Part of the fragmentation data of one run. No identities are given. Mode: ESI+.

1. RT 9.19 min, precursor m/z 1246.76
# m/z	интенсивность
158.96	53
226.95	74
228.95	18
230.92	23
286.55	22
362.92	38
430.91	100
465.22	29
498.92	20
566.88	51
634.88	33
702.02	24
702.88	47
924.15	20

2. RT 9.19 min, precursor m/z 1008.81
# m/z	интенсивность
62.04	49
108.69	45
155.26	51
226.95	100
264.93	48
351.70	46
362.93	66
557.83	45
566.88	49
566.94	54
574.80	49
648.78	45
777.00	48
836.76	60

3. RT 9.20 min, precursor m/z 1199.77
# m/z	интенсивность
101.76	15
158.96	50
219.18	20
226.95	70
255.99	15
310.90	14
372.43	15
401.99	14
539.40	14
638.89	15
658.31	15
923.56	18
1104.60	18
1199.77	100

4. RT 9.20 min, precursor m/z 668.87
# m/z	интенсивность
132.90	23
134.03	22
158.96	76
163.95	27
226.57	23
226.95	100
228.00	23
230.93	25
298.93	24
313.16	28
329.24	23
329.75	26
362.93	29
542.96	25

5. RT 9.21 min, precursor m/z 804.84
# m/z	интенсивность
158.96	63
197.10	34
226.95	100
226.98	24
298.92	35
329.23	27
362.93	48
366.89	25
385.18	25
441.16	27
466.66	35
488.22	25
502.89	30
805.21	25

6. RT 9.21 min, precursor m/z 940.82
# m/z	интенсивность
90.97	14
158.96	28
217.08	16
226.95	100
330.25	14
430.90	18
438.78	21
566.87	18
567.88	16
580.78	14
697.67	15
728.75	15
807.52	16
917.32	16

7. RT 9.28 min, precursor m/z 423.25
# m/z	интенсивность
132.62	64
132.99	61
140.00	59
143.98	51
148.97	62
155.03	57
157.02	100
170.99	73
172.99	88
174.99	68
181.06	56
184.98	55
187.03	71
189.00	52

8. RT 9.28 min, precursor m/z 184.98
# m/z	интенсивность
73.27	54
78.79	56
81.72	38
97.99	34
98.96	44
99.97	56
100.96	37
104.93	53
114.97	100
115.96	44
116.95	43
116.97	87
125.94	34
139.99	46

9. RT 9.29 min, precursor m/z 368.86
# m/z	интенсивность
87.78	32
120.05	46
139.24	54
169.02	32
240.84	33
248.94	46
253.39	32
319.28	36
323.23	77
325.25	36
341.23	100
342.23	33
359.24	36
359.27	34

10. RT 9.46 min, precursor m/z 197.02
# m/z	интенсивность
47.52	39
107.01	50
116.93	48
120.95	70
127.45	41
138.96	56
139.88	40
140.97	38
156.98	63
158.97	40
174.97	100
192.99	48
194.04	39
194.91	38

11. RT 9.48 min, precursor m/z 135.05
# m/z	интенсивность
60.61	44
100.91	29
116.93	36
120.08	100
121.09	44

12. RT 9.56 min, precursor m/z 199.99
# m/z	интенсивность
99.93	40
104.97	34
116.97	42
120.96	37
125.03	32
138.96	100
140.96	34
150.78	34
152.95	41
155.10	41
157.97	41
174.98	56
176.98	83
194.91	36

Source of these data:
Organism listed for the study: Actinomyces
Instrument: maXis
Study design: Fractions of extracts from 39 marine-derived actinomycete bacterial strains were analysed by LC-MS for natural product discovery. Solvent blanks are interspersed between samples. No experimental comparison is designed.
Data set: ICBG Stuffs Upload
Tags: proteomics
